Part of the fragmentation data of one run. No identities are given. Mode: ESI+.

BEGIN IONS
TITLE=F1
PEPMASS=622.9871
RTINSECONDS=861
558.0148 207
541.0052 79
540.0035 999
478.9789 43
477.9902 358
475.9883 142
455.9857 121
415.9670 145
413.9719 120
393.9688 248
373.9633 43
353.9495 66
351.9549 80
349.9644 68
331.9594 102
309.9456 45
290.9293 40
289.9446 61
269.9330 72
END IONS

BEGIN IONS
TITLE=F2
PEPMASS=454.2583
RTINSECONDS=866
447.7387 34
444.0494 35
437.1759 31
406.3385 36
383.3381 32
368.7684 31
362.3587 31
358.8287 42
356.4257 30
314.2728 117
313.2736 999
305.0711 31
283.2746 85
282.2798 163
271.1907 42
265.0891 32
257.2507 30
251.8687 30
235.9311 33
235.0987 45
234.9407 33
217.0341 35
213.0479 45
210.9635 30
182.8892 33
181.9994 32
175.0466 36
155.0341 38
150.9544 41
144.0813 45
134.0046 30
124.0200 33
123.1150 54
95.0898 39
END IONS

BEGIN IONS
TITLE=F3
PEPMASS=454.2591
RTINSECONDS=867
443.5080 37
440.3136 42
431.1693 35
418.8239 41
417.0005 45
401.0834 37
390.9815 51
370.7585 34
359.9109 42
357.0946 32
341.9543 46
341.7744 40
335.9960 35
316.0559 36
314.2730 181
313.2732 999
313.0956 36
311.8310 49
307.8498 36
306.6719 62
298.8835 51
283.2832 76
282.2805 106
282.2582 39
275.8685 34
275.2646 34
268.9590 48
256.8505 35
255.0283 33
251.9674 34
239.2348 83
209.8438 34
206.9172 35
187.1112 32
173.0234 57
116.0691 45
END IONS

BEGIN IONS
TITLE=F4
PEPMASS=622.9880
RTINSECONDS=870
602.0204 60
558.0171 361
541.0048 122
540.0049 999
496.0004 50
478.9767 49
477.9881 381
475.9953 204
457.9828 127
455.9839 256
415.9737 149
413.9808 158
393.9701 199
353.9522 84
351.9578 68
331.9550 139
291.9389 65
289.9402 59
287.9456 48
274.9328 57
269.9349 56
245.9344 51
END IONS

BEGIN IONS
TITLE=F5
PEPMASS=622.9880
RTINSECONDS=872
559.0211 74
558.0173 345
541.0090 146
540.0045 999
478.9943 46
477.9879 442
475.9910 243
457.9817 113
455.9850 206
415.9742 124
413.9769 162
394.9748 54
393.9695 278
373.9671 58
353.9583 72
351.9598 131
349.9606 61
333.9513 66
331.9483 76
329.9574 45
311.9468 44
289.9421 90
287.9454 64
247.9324 43
125.9907 56
END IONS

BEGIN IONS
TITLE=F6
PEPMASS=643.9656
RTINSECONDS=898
622.0236 811
603.0203 428
602.0096 999
586.7208 445
577.8579 394
572.3934 468
560.8428 377
551.3702 571
547.8871 417
529.7817 388
506.5281 377
504.3863 662
439.8878 474
429.3358 388
429.0711 417
404.1049 576
366.1045 440
321.9120 377
314.9620 531
312.8934 468
279.0529 554
270.8490 411
270.0773 525
253.0289 468
237.9888 377
193.0630 445
END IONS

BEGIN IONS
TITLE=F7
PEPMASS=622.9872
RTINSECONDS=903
559.0168 43
558.0121 344
541.0093 159
540.0098 999
478.9751 49
477.9860 391
475.9914 202
457.9842 81
455.9877 255
416.9733 48
416.9475 41
415.9669 138
413.9727 194
411.9837 41
395.9671 72
393.9680 263
391.9758 56
373.9652 56
353.9558 64
352.9465 40
351.9546 129
349.9562 56
336.9516 43
333.9429 40
331.9549 132
329.9557 47
311.9484 78
291.9388 44
290.9271 76
289.9406 100
287.9481 55
274.9312 38
269.9402 38
267.9441 56
248.9774 38
245.9338 42
END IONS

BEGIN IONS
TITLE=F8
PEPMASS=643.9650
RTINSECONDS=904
641.3715 503
618.9647 607
602.0087 851
538.1408 511
525.7509 999
523.0089 651
512.3062 807
500.8622 710
479.2834 644
393.9620 548
392.8459 540
342.8423 844
331.9804 548
313.1170 503
283.1035 540
249.9759 496
243.8781 585
242.9557 555
205.0086 659
197.1373 607
182.0631 785
173.9833 748
173.0172 526
END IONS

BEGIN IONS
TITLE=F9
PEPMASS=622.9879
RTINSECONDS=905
559.0191 47
558.0136 347
541.0065 127
540.0051 999
478.9913 57
477.9876 368
475.9925 184
457.9759 50
455.9878 191
415.9695 108
413.9745 134
395.9649 48
393.9708 192
373.9657 64
351.9609 92
331.9525 163
289.9454 56
269.9326 56
END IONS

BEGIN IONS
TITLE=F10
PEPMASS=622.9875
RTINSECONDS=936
558.0173 334
541.0107 92
540.0059 999
478.9900 60
477.9892 431
475.9920 222
457.9817 55
455.9871 214
415.9701 127
413.9762 160
393.9689 238
373.9664 46
353.9539 41
352.9455 48
351.9585 110
331.9533 138
329.9544 49
291.9409 45
290.9281 51
289.9426 92
287.9464 51
269.9361 57
END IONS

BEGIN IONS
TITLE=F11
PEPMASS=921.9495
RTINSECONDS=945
794.2161 621
747.7061 585
729.7007 713
725.7766 699
704.2806 542
703.8415 642
644.0148 820
623.0383 507
622.0410 999
621.7737 507
610.3497 485
585.8040 500
478.2869 607
297.1853 514
176.0680 514
132.9861 678
END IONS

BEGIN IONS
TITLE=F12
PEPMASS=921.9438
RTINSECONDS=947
860.0775 512
846.6671 455
832.3746 481
828.6246 362
788.7649 466
669.6810 424
622.0234 735
505.7533 373
307.2647 507
301.1365 999
244.8695 481
181.0230 414
END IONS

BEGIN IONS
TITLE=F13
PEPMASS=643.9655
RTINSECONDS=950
622.0181 330
606.8746 335
602.0261 999
562.7830 335
539.9153 316
537.8919 396
533.6539 396
523.9296 650
523.7857 349
497.2653 396
490.9258 325
471.8607 382
450.7861 339
438.4097 372
429.0181 311
393.9678 335
392.0973 316
390.8590 311
381.8128 429
334.8282 401
328.9039 405
294.0347 358
243.1412 311
239.8811 339
END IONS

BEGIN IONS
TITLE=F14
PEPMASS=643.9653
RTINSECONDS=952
639.9769 254
622.7864 240
603.0211 237
602.0250 999
587.3591 391
519.1442 240
494.8928 347
478.7799 227
453.8135 224
449.2860 254
417.4220 294
413.0494 354
274.1003 267
224.1427 284
224.0154 287
217.0520 254
186.0533 257
122.9784 257
98.0666 230
END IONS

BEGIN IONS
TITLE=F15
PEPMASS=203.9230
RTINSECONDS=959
201.9243 168
193.8881 154
189.9256 154
186.9344 888
185.9247 999
184.9539 231
178.9215 236
168.9227 877
167.9188 614
166.9454 462
156.9391 272
150.9373 188
150.9108 170
149.9042 154
146.0829 186
132.9104 174
102.9695 188
END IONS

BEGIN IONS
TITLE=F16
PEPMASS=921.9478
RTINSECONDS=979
824.5922 484
807.9699 556
804.6591 369
789.9904 905
787.7510 369
763.6218 411
753.4907 385
745.7301 369
716.7283 453
689.8976 463
655.6974 364
622.0493 999
402.9685 468
266.8615 437
219.0953 458
END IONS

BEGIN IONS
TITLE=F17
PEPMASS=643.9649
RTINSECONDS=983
640.9938 455
602.0264 999
586.0745 406
582.0303 303
541.0056 393
538.0029 464
503.7503 312
497.8114 312
495.7513 308
475.4313 335
453.9398 406
430.8926 317
412.9831 370
364.8710 348
320.9090 326
316.9458 299
306.1569 321
248.9697 446
232.9764 357
134.0114 303
END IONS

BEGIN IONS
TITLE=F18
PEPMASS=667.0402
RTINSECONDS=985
624.0272 42
623.0322 222
622.0300 999
540.0056 110
477.9894 33
188.0050 31
END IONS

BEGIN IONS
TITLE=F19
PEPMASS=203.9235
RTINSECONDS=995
201.9505 272
188.9528 265
185.9245 439
183.9297 317
178.9194 428
174.9978 279
168.9247 512
167.9197 999
166.9390 355
165.9307 352
164.1294 251
150.9070 296
149.9062 522
148.9554 303
148.9361 390
147.0887 268
135.0184 254
130.9267 418
117.9396 428
END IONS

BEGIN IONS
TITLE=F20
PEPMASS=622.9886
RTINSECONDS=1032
559.0209 39
558.0169 296
541.0079 131
540.0059 999
478.9902 58
477.9887 352
475.9935 258
457.9829 58
455.9853 173
415.9731 143
413.9757 153
393.9693 218
391.9753 37
373.9635 38
353.9547 43
352.9448 43
351.9599 85
331.9533 118
291.9364 38
290.9276 55
289.9429 77
287.9465 47
269.9366 49
267.9384 36
END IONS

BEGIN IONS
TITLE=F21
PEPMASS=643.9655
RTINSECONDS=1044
602.0186 999
540.0154 358
391.7690 396
95.0475 532
END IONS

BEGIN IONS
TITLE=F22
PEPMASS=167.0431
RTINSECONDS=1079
157.9876 57
153.0174 113
152.0226 240
151.0532 64
151.0254 999
150.0481 103
149.0519 62
141.1003 72
134.0197 150
133.0117 565
132.0338 64
124.0884 62
116.0072 52
115.0030 158
109.9018 90
105.9786 56
104.9706 63
END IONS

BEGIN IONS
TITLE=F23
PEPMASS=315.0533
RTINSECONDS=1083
297.8934 43
277.8656 52
273.1093 42
269.8734 68
266.8885 53
266.8497 51
262.9781 39
254.0979 43
241.0790 43
239.1050 49
225.0946 42
223.8797 42
203.9406 42
200.9420 40
191.0350 56
185.9457 46
154.0811 39
153.0860 42
153.0392 140
152.0561 999
142.0825 47
136.0429 59
135.0316 189
134.9717 41
97.0294 72
END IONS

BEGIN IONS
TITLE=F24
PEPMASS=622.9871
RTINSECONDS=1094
559.0187 58
558.0172 348
541.0062 115
540.0059 999
478.9882 49
477.9897 399
475.9923 193
457.9832 60
455.9874 194
415.9733 135
413.9764 145
393.9700 227
373.9651 45
353.9559 48
351.9601 78
331.9533 93
291.9370 43
289.9439 69
END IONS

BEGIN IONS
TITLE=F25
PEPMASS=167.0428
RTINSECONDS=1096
151.0245 999
149.0952 195
149.0405 165
139.1249 299
133.0064 193
111.0697 263
107.0482 140
END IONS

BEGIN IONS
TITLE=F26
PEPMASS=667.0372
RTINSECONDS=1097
624.0641 54
623.0231 224
622.0305 999
621.9510 36
609.2709 37
606.2234 31
602.0198 40
591.8113 33
558.0127 44
540.0056 103
492.9000 39
476.0052 34
430.9732 37
427.1121 38
396.2655 34
393.9944 45
359.2245 38
357.1481 32
344.9938 32
339.0317 39
291.9356 36
224.0570 38
199.9815 32
195.9866 34
173.9747 30
148.0601 31
END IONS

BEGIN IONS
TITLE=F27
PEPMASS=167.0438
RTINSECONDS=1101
152.0242 233
151.0247 999
149.0486 134
140.1216 143
135.0082 111
133.0115 332
120.0467 122
110.9134 129
END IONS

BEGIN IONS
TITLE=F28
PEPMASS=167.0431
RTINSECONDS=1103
152.0257 131
151.0234 999
150.9697 80
135.0426 97
133.0428 129
116.0045 92
101.0656 93
END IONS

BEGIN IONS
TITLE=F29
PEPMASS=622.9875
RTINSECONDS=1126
559.0182 54
558.0165 313
541.0081 99
540.0070 999
478.9855 55
477.9883 344
475.9932 272
457.9788 83
455.9847 179
415.9721 152
413.9761 179
411.9773 43
395.9653 45
393.9698 228
373.9604 61
353.9492 50
351.9629 77
333.9506 74
331.9503 96
291.9384 43
290.9239 48
289.9431 88
287.9493 40
269.9370 65
245.9363 42
204.9714 37
125.9923 38
END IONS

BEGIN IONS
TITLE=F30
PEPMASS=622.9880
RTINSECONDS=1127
558.0185 305
541.0085 127
540.0071 999
477.9894 425
475.9931 256
457.9831 56
455.9872 198
415.9720 154
413.9759 155
395.9643 60
393.9706 192
353.9580 66
351.9606 83
331.9511 147
329.9545 42
292.9269 52
291.9378 70
290.9241 61
289.9429 78
287.9466 51
125.9921 56
END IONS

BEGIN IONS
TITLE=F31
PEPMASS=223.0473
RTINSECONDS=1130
210.0065 133
209.0103 999
207.0382 385
200.9316 126
192.0007 166
191.0020 383
179.0050 155
169.0349 254
165.0173 148
161.0955 116
136.0967 121
125.1097 143
120.9629 162
118.9965 148
118.0365 119
96.9391 152
END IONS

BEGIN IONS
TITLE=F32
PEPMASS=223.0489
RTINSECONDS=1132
221.1674 400
210.0122 561
209.0264 795
209.0087 937
208.0335 480
207.0319 999
190.9963 719
169.0360 323
163.0488 414
132.9523 466
122.0943 347
111.0452 361
105.0675 376
END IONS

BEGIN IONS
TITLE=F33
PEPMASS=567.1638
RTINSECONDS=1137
567.1628 105
565.5713 123
565.2940 125
564.3147 174
521.1957 252
478.2105 195
477.2133 586
449.3148 98
431.2573 119
357.0760 86
356.1588 87
335.1029 96
328.3387 117
327.3357 121
311.3105 199
310.3101 864
310.2461 135
309.3236 95
300.3063 144
293.1307 91
287.1428 87
283.2728 207
282.2779 999
253.0030 107
251.1069 119
249.1077 85
245.2295 92
245.0676 91
237.1101 126
230.1160 96
192.0337 89
171.0304 86
131.0686 99
131.0396 98
126.0922 135
113.0882 101
END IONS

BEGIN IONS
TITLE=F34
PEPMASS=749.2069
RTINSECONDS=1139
735.2581 349
713.0383 276
703.2462 435
660.2692 999
659.2629 861
578.1821 309
568.2855 325
493.1738 305
474.2440 362
455.1961 321
428.3355 345
407.2036 378
401.2200 394
381.2228 280
371.2737 443
331.2429 288
327.1734 370
299.3173 288
297.1674 362
288.0816 329
267.1206 325
252.0530 459
251.2136 333
247.1365 272
216.0650 305
215.1330 544
215.0449 280
197.0801 292
185.1224 483
177.0835 301
145.1021 443
137.0540 719
135.1169 406
106.0723 390
END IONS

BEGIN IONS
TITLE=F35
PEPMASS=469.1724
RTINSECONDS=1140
467.3220 520
407.2841 500
401.2129 547
389.2290 458
386.3383 500
323.0361 568
317.0711 726
295.1421 691
284.2075 561
281.1368 999
261.1388 458
245.1306 671
214.9877 534
211.0551 589
209.1469 465
209.0774 678
193.0813 465
185.0275 589
121.0970 671
118.0676 582
102.0463 637
END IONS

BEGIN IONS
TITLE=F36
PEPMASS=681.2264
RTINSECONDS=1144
679.0955 197
663.4687 253
635.2648 295
625.2251 207
592.2918 211
591.2742 999
589.2526 337
581.3456 190
568.9559 195
545.2881 267
539.3204 197
518.2404 214
511.2612 237
454.2668 235
415.2278 193
399.1909 193
383.1548 209
357.1592 188
344.2287 193
305.1368 235
296.0739 270
294.1396 239
292.6873 230
280.1578 195
269.1328 193
258.1256 207
239.1328 221
231.1505 195
221.1131 188
207.0576 197
197.0782 225
193.1751 190
184.1551 256
152.0392 207
125.1125 246
109.0635 190
END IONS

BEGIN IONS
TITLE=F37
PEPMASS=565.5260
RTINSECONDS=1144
563.2317 44
475.4276 66
432.2001 52
359.0606 46
328.3474 86
327.3470 92
311.3139 111
310.3105 585
309.3213 61
306.0721 57
303.0690 45
299.3273 69
299.2977 113
292.0747 46
284.1615 57
283.2882 44
282.2791 999
281.2976 46
270.0482 44
256.0867 49
254.8126 45
253.0998 65
245.1098 47
245.0456 50
240.0719 44
221.1119 69
217.0798 83
211.0855 45
206.1945 48
197.0769 54
181.0892 48
181.0699 46
179.1085 57
165.0581 46
134.1015 55
133.0946 45
END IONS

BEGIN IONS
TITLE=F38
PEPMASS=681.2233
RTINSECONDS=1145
679.4561 165
679.3307 139
636.2854 156
635.2781 357
592.3019 251
591.2773 999
589.2462 188
551.3286 170
545.2857 282
495.2570 149
493.2679 131
465.2131 183
420.2527 185
397.1841 159
393.2110 139
353.1617 192
351.2145 182
349.1945 167
337.2346 172
335.2082 141
309.1653 185
305.1754 175
235.1041 131
217.1569 129
197.0922 136
173.0818 364
171.0055 133
155.1070 136
135.0793 175
131.0059 133
121.0635 138
115.0639 193
114.0682 215
113.0573 147
107.0484 146
102.0882 162
END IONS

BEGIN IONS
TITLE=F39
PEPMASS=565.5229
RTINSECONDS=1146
565.5166 34
563.4585 34
563.2981 39
477.2160 53
427.3357 47
425.2364 35
351.2131 37
339.1539 46
328.3377 70
327.3345 74
324.1051 47
321.2166 41
312.3166 48
311.3078 92
310.3113 557
309.3240 168
299.3081 98
285.0144 42
283.2830 267
282.2796 999
281.2969 163
277.1789 56
267.1171 73
265.1068 45
229.0555 42
226.9643 36
225.0660 52
212.1005 44
211.1269 35
209.1144 49
187.0214 44
177.0811 36
175.1335 38
123.0419 37
119.0883 45
109.0606 35
END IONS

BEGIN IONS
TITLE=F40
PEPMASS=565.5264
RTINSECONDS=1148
563.3599 68
562.4802 63
523.3328 75
520.3620 88
511.2633 67
467.4614 59
436.2679 59
432.1869 63
345.1548 86
335.1653 59
328.3373 102
327.3347 363
311.3118 392
310.3098 943
309.3229 211
307.1533 75
299.3065 572
295.1125 67
293.1376 82
291.1489 76
289.1707 78
289.1468 63
283.2853 122
282.2751 999
281.2963 116
273.1308 66
272.9667 89
253.1016 127
248.9321 90
226.1752 90
212.1575 61
198.1160 64
191.0624 71
124.0133 63
103.1216 72
101.0604 76
END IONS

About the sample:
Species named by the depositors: Colostethus panamansis
Instrument: maXis
Study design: Bacterial isolates cultured from the skin of Panamanian rocket frogs were extracted and profiled by LC-MS/MS to map metabolites onto a 3D frog model. Isolates come from dorsal and ventral body regions of four frogs. Controls include an R2A medium blank and pure compounds.
Sample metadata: extract: ethyl acetate; setting: dorsal skin; medium: R2A broth
Study: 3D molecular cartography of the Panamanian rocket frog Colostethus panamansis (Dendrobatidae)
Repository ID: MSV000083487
